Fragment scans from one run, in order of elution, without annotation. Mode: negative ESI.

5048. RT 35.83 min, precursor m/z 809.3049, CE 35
Ion m/z	483.310	325.107	351.242
relative abundance	100	19	4

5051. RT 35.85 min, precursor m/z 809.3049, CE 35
Ion m/z	483.321	325.103	351.324
relative abundance	100	17	5

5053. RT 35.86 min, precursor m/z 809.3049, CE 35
Ion m/z	483.338	325.169	484.447	351.349	326.192
relative abundance	100	22	17	5	3

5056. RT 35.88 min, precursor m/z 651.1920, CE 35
Ion m/z	325.122
relative abundance	100

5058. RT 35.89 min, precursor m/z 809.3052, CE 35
Ion m/z	483.342	325.098	351.331	484.365
relative abundance	100	19	3	3

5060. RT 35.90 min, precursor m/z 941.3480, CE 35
Ion m/z	483.333	457.270	481.381	923.526	617.407	615.384	897.431	831.636
relative abundance	100	29	4	4	3	3	2	2

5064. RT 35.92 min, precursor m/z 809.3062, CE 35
Ion m/z	483.308	325.175	484.459	351.223
relative abundance	100	20	4	3

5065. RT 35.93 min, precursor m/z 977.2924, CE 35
Ion m/z	959.542	933.391	845.517	669.171	932.439	726.358	651.004	537.266	843.121	538.050	629.341	842.433	682.357	533.388	861.562	741.497	597.259	493.310	656.684	757.653	749.558	517.400
relative abundance	100	34	29	19	14	14	13	10	8	8	8	8	6	6	6	5	5	5	5	5	4	4

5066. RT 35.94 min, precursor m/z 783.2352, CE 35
Ion m/z	457.127	764.400	738.448	739.333	765.519	325.104	607.073	773.856	529.072	697.385	578.959	441.449
relative abundance	100	26	14	14	11	8	4	3	3	3	3	2

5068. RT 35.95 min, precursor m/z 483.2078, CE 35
Ion m/z	307.199	423.297	465.341	174.914	403.465	437.255	365.275	351.316	157.008	160.856	377.317	447.159	241.156	293.243	439.154	347.089
relative abundance	100	88	63	31	16	16	12	10	9	8	8	6	4	3	3	3

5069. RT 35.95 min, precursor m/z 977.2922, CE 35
Ion m/z	954.475	955.246	731.394	959.371	519.610	582.493	483.138	748.388	517.247	457.207	828.279	801.424	941.272	933.132	848.278	949.751	766.394	707.411	817.298	325.344	914.692	496.448
relative abundance	100	89	81	75	56	41	41	38	38	37	35	29	26	24	22	20	20	18	16	15	14	14

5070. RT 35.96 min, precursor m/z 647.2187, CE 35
Ion m/z	467.346	587.422	361.223	439.226	337.386	445.374	629.064	343.293	428.317	301.052	473.201	619.267	603.634	585.664
relative abundance	100	99	86	73	67	63	59	58	54	43	40	36	24	20

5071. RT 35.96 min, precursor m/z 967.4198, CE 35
Ion m/z	483.429	482.663	507.256	659.373	658.181	509.307	508.301	457.531	481.353	641.381	571.295	640.358	521.354
relative abundance	100	10	7	7	5	5	4	4	4	3	3	3	2

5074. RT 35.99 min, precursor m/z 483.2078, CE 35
Ion m/z	465.405	423.244	307.219	175.024	365.235	403.318	377.229	157.017	437.288	351.357	160.938	447.207	421.506	439.314	240.969
relative abundance	100	88	73	33	24	15	10	8	8	7	7	7	6	5	3

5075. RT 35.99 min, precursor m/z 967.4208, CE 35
Ion m/z	483.383	482.323	508.285	659.243	641.329	935.838	640.207
relative abundance	100	10	6	5	4	3	2

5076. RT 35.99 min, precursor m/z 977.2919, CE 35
Ion m/z	315.937	493.216	959.493	933.432	958.809	483.526	914.638	651.179	761.442	452.367	932.477	484.509	955.040	404.471	489.333	518.908	382.433	730.570	722.596	746.312	813.475	587.317
relative abundance	100	98	95	93	92	91	64	64	62	62	54	52	47	43	39	33	25	25	23	23	22	17

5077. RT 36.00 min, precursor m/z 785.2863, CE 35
Ion m/z	325.156	459.263	437.210
relative abundance	100	44	3

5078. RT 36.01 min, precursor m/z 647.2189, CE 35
Ion m/z	353.373	485.377	629.552	475.049	445.314	628.776	587.563	389.195	527.204	343.253	418.341	203.053	513.709
relative abundance	100	79	52	51	35	34	24	20	18	16	11	9	7

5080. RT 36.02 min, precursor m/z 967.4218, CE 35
Ion m/z	483.234	507.362	481.298	543.294	508.399	890.820	659.279	641.205
relative abundance	100	4	4	3	3	2	2	2

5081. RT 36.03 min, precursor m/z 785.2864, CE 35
Ion m/z	325.098	459.320	458.470	741.447	437.126
relative abundance	100	44	5	3	3

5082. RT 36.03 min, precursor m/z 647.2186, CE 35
Ion m/z	551.577	513.211	355.159	403.121	501.936	627.648	629.000	600.533	433.132	485.323	603.106
relative abundance	100	42	41	38	28	27	25	17	14	10	9

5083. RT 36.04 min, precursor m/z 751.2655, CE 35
Ion m/z	325.217	733.139	571.280	425.119	301.297	636.735	699.093	455.373	545.432	689.206	589.334	533.529	371.108	734.428	546.389	525.454	477.191	669.478	480.690	682.685	386.885	407.444
relative abundance	100	75	36	24	20	19	19	18	16	16	14	13	12	11	11	11	10	10	8	8	8	7

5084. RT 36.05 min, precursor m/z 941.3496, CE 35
Ion m/z	483.346	457.268	897.186	855.644	613.396	923.550	433.171
relative abundance	100	22	7	3	3	2	2

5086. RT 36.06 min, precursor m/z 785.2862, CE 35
Ion m/z	325.069	459.282	457.310	458.175
relative abundance	100	44	3	3

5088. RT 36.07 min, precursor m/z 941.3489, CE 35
Ion m/z	483.317	457.357	615.413	481.259	897.023	482.195	923.496	484.394
relative abundance	100	20	6	4	4	4	3	2

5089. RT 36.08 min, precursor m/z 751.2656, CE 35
Ion m/z	733.500	325.102	425.355	707.486	732.817	729.139	301.229	417.031	589.277	539.189	635.326	538.451	628.423	444.729	257.199	659.267	690.284	527.079	468.376	449.206	523.351	617.511
relative abundance	100	86	64	40	35	33	31	29	26	21	19	18	18	16	15	13	13	12	10	10	9	8

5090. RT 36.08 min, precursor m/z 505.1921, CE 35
Ion m/z	459.306	487.276
relative abundance	100	3

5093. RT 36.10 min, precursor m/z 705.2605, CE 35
Ion m/z	379.011	376.256	673.712	318.161	527.359	460.299	325.077	573.238	540.977	543.067	284.142	588.448
relative abundance	100	11	6	6	6	6	5	5	5	4	3	3

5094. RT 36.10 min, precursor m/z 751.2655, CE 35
Ion m/z	733.401	425.265	325.115	589.290	712.056	706.450	605.349	661.335	300.909	599.327	732.747	387.109	677.207	734.537	559.371	457.287	307.337	571.327	607.053	590.224	712.991	327.173
relative abundance	100	97	70	65	63	52	40	36	33	29	29	26	26	26	23	22	20	18	18	18	15	15

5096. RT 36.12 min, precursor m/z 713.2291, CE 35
Ion m/z	387.191	695.419	663.360	325.074	537.802	669.547	549.602
relative abundance	100	14	9	8	4	3	3

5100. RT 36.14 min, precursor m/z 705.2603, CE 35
Ion m/z	379.091	543.091	377.172	541.113	376.437	675.373	540.357	333.090	659.281	611.276	595.485	277.241
relative abundance	100	23	19	15	10	8	7	6	4	3	3	3

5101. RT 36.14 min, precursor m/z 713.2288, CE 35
Ion m/z	387.261	325.130	537.287	549.154	694.508	695.606
relative abundance	100	7	7	3	3	3

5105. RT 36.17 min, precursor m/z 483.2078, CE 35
Ion m/z	307.183	423.286	465.288	174.940	161.015	466.217	156.995	403.316	424.359	447.389	308.287	365.143	421.416	377.429	158.026	404.356	289.234	405.407	351.428	448.478	195.163	437.187
relative abundance	100	82	74	49	24	21	20	15	14	14	10	10	8	6	4	4	3	3	3	2	2	2

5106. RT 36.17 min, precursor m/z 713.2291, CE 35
Ion m/z	387.203	325.132
relative abundance	100	11

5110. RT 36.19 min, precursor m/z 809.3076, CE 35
Ion m/z	483.371	325.244	481.471	482.192	765.669	677.411	790.894	511.419	674.695	644.363	703.235	760.595	326.279	420.872
relative abundance	100	28	14	9	6	6	6	5	5	4	3	3	3	2

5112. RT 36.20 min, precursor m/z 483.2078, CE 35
Ion m/z	465.313	307.260	423.240	175.041	424.350	466.377	161.045	421.228	447.351	157.020	403.331	308.324	289.287	365.397	448.300	347.283	366.292	162.100	176.003	404.405	377.330	363.201
relative abundance	100	97	94	52	25	18	18	16	15	15	14	12	10	8	7	6	6	5	5	4	4	3

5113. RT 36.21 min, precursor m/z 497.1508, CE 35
Ion m/z	453.226	335.206	173.126	275.159
relative abundance	100	8	2	2

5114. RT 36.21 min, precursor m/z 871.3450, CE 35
Ion m/z	483.488	507.436	796.252	425.380	847.758	777.285	704.915	694.380	482.833	506.296	695.461	853.377	544.382	481.197	707.191	826.408	828.029	843.608	426.399	645.701	543.463	550.075
relative abundance	100	55	36	21	13	13	12	12	12	12	11	10	10	10	9	8	8	8	7	7	6	5

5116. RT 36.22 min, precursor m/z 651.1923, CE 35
Ion m/z	325.109
relative abundance	100

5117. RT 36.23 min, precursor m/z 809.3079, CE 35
Ion m/z	483.395	325.099	482.378	791.625	481.118	293.163	693.552	341.211	732.247	694.450	765.343	675.185	575.593	675.986	305.826	735.293	486.410	445.356	499.706	632.476	345.067	515.179
relative abundance	100	46	27	16	11	11	10	8	6	6	6	6	6	5	4	4	4	4	4	4	3	3

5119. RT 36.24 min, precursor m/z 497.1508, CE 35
Ion m/z	453.321	335.195	173.046	275.081
relative abundance	100	18	5	5

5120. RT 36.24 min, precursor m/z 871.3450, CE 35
Ion m/z	483.444	482.732	809.333	853.201	475.322	435.706	835.104	725.226	506.766	507.431	783.487	695.387	537.475	543.243	732.207	785.585	801.286	545.337	595.305	709.150	669.567	687.304
relative abundance	100	30	21	20	12	11	11	8	7	7	7	7	7	7	7	6	6	6	5	5	5	4

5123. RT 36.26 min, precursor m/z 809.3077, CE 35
Ion m/z	482.955	791.426	325.190	765.369	306.249	633.711	480.875	445.483	563.231	691.357	341.386	528.490	354.177	792.692	345.269	790.681	766.718	730.420	381.343	326.832	644.554	647.320
relative abundance	100	81	73	30	24	22	22	22	20	20	18	18	15	14	14	12	12	12	12	11	10	10

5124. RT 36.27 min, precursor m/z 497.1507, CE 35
Ion m/z	453.250	335.132	173.091	275.183
relative abundance	100	20	6	4

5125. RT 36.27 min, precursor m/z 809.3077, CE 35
Ion m/z	792.414	791.404	484.478	483.237	695.653	681.510	779.191	689.350	677.710	322.330	345.017	324.983	341.183	360.018	766.346	643.484	694.684	263.209	692.716	536.367	563.325	452.341
relative abundance	100	91	63	52	50	44	37	24	24	22	22	20	19	19	18	18	17	15	14	12	12	10

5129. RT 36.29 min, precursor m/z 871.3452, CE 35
Ion m/z	483.346	853.548	596.210	827.268	544.564	852.491	537.306	542.852	829.257	809.164	482.265	500.113	507.542	390.380	543.607	694.949	709.216	638.310	505.248	453.364	529.241	722.402
relative abundance	100	12	11	11	9	8	7	6	6	5	4	4	4	4	4	3	3	3	3	3	3	3

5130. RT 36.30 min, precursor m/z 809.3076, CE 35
Ion m/z	792.550	791.656	677.593	695.610	483.582	793.595	676.612	306.081	694.986	326.177	484.326	647.615	723.462	582.195	659.176	710.182	615.699	775.151	719.686	646.125	325.133	673.417
relative abundance	100	79	58	56	38	33	32	24	24	24	21	16	16	15	15	15	13	12	11	11	11	10

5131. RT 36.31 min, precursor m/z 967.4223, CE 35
Ion m/z	483.415	484.424	882.621	536.294	668.331	924.971	950.367	522.370	924.016	953.820	878.482	584.863	808.235
relative abundance	100	52	18	15	14	12	10	9	9	7	6	5	3

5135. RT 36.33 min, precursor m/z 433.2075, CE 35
Ion m/z	387.257	179.049
relative abundance	100	5

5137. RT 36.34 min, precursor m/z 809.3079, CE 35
Ion m/z	791.648	792.495	694.673	677.556	695.707	676.543	580.491	775.362	483.410	722.288	484.467	652.507	659.711	774.366	661.610	724.152	766.302	750.007	678.485	776.848	705.697	793.475
relative abundance	100	89	64	54	39	26	23	21	18	15	11	10	10	10	9	9	8	8	8	8	7	7

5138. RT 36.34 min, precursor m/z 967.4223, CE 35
Ion m/z	483.303	484.422	791.301
relative abundance	100	6	2

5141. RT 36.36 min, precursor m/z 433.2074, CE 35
Ion m/z	387.142	179.015	161.000
relative abundance	100	8	2

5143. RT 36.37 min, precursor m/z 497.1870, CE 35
Ion m/z	453.231	335.135	173.054	275.165	244.998
relative abundance	100	42	15	12	3

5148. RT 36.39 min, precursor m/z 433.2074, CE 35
Ion m/z	387.190	178.935	389.104
relative abundance	100	8	2

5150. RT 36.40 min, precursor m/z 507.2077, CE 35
Ion m/z	461.309	489.393	446.788	345.209	331.214	447.448
relative abundance	100	7	3	3	2	2

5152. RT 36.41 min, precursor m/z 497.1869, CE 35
Ion m/z	453.219	335.133	173.121	275.081	245.052
relative abundance	100	55	21	15	5

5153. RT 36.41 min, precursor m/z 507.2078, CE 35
Ion m/z	461.238	489.342
relative abundance	100	2

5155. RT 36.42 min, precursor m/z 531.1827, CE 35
Ion m/z	327.195	369.172	487.338	445.129	513.336	165.141	483.420	272.847	471.208	489.248	309.332	443.114	411.284	429.158	473.017	368.090	485.129	427.656	370.310	220.230	431.051	306.087
relative abundance	100	100	87	42	28	17	13	13	11	10	10	9	8	8	8	7	5	5	4	4	4	4

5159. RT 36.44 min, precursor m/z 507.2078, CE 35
Ion m/z	461.254	489.309
relative abundance	100	2

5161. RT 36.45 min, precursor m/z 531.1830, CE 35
Ion m/z	487.179	369.143	473.197	445.124	327.266	485.157	309.177	277.047	165.017	305.113	367.326	495.283	429.143	388.233	371.066	347.028	387.342	513.448	417.293	441.153	431.363	516.163
relative abundance	100	98	68	55	41	24	23	14	12	11	11	10	7	7	7	7	6	6	6	5	5	4

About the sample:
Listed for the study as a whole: Petroselinum crispum, blank sample
Acquired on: LTQ-FT (Thermo Fisher Scientific)
Run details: organism: Petroselinum crispum; tissue: shoot; treatment: cultivation shelf grown; cultivar: Paramount
Study: LC-MS analysis of parsley
